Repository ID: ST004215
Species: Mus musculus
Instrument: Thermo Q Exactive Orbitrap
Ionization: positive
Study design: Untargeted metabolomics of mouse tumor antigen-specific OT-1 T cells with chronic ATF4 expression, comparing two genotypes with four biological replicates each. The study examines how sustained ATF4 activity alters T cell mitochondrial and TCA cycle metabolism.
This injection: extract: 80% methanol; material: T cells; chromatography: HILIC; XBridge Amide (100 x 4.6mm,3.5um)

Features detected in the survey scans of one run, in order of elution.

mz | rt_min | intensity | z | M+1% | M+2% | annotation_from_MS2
129.1022 | 1.63 | 7.3e5 | - | - | - |
86.0963 | 1.68 | 3.3e6 | - | - | - |
98.0712 | 1.71 | 1.7e6 | - | - | - |
85.0759 | 1.71 | 8.9e5 | - | - | - |
122.0811 | 1.77 | 1.0e6 | - | - | - |
136.0615 | 1.83 | 8.4e5 | - | - | - |
79.9896 | 2.00 | 1.6e6 | - | - | - |
81.0447 | 2.08 | 4.2e6 | - | - | - |
83.0603 | 2.11 | 9.5e6 | - | - | - |
72.0808 | 2.20 | 9.0e5 | - | - | - |
230.1396 | 2.34 | 1.9e6 | 1 | 12 | - |
64.0159 | 2.40 | 6.5e5 | 1 | 3 | - |
124.0868 | 2.45 | 2.2e6 | - | - | - |
146.1649 | 2.45 | 2.0e6 | 1 | 7 | - | spermidine, C7H19N3 [M+H]+
79.9896 | 2.45 | 1.6e6 | - | - | - |
136.9399 | 2.45 | 1.4e6 | - | - | - |
118.0861 | 2.57 | 1.1e7 | - | - | - | C5H12NO2+
86.0963 | 2.60 | 2.0e6 | - | - | - |
122.0810 | 2.60 | 8.8e5 | - | - | - |
72.0808 | 2.63 | 9.8e5 | - | - | - |
81.0447 | 2.65 | 3.7e6 | - | - | - |
492.3230 | 2.68 | 6.6e6 | 1 | 32 | 5 |
475.2961 | 2.68 | 5.6e5 | 1 | 30 | - |
513.2523 | 2.68 | 5.6e5 | 1 | 30 | - |
122.0811 | 2.77 | 9.0e5 | - | - | - |
72.0808 | 2.80 | 8.7e5 | - | - | - |
166.0861 | 2.88 | 4.8e6 | - | - | - |
81.0447 | 2.88 | 3.8e6 | - | - | - |
654.3305 | 2.91 | 1.1e7 | 1 | 38 | 8 |
675.2588 | 2.91 | 6.7e5 | 1 | 36 | - |
670.3258 | 2.97 | 5.2e5 | 1 | 39 | - |
680.4783 | 2.99 | 9.0e5 | 1 | 46 | 12 |
338.3414 | 3.02 | 4.0e6 | 1 | 21 | - |
675.6741 | 3.02 | 2.5e6 | 1 | 45 | 14 |
244.1905 | 3.02 | 1.9e6 | - | - | - |
228.1956 | 3.02 | 1.9e6 | - | - | - |
409.2803 | 3.02 | 1.3e6 | - | - | - |
226.1800 | 3.02 | 1.1e6 | - | - | - |
502.3159 | 3.02 | 8.7e5 | 1 | 34 | - |
64.0159 | 3.02 | 8.1e5 | - | - | - |
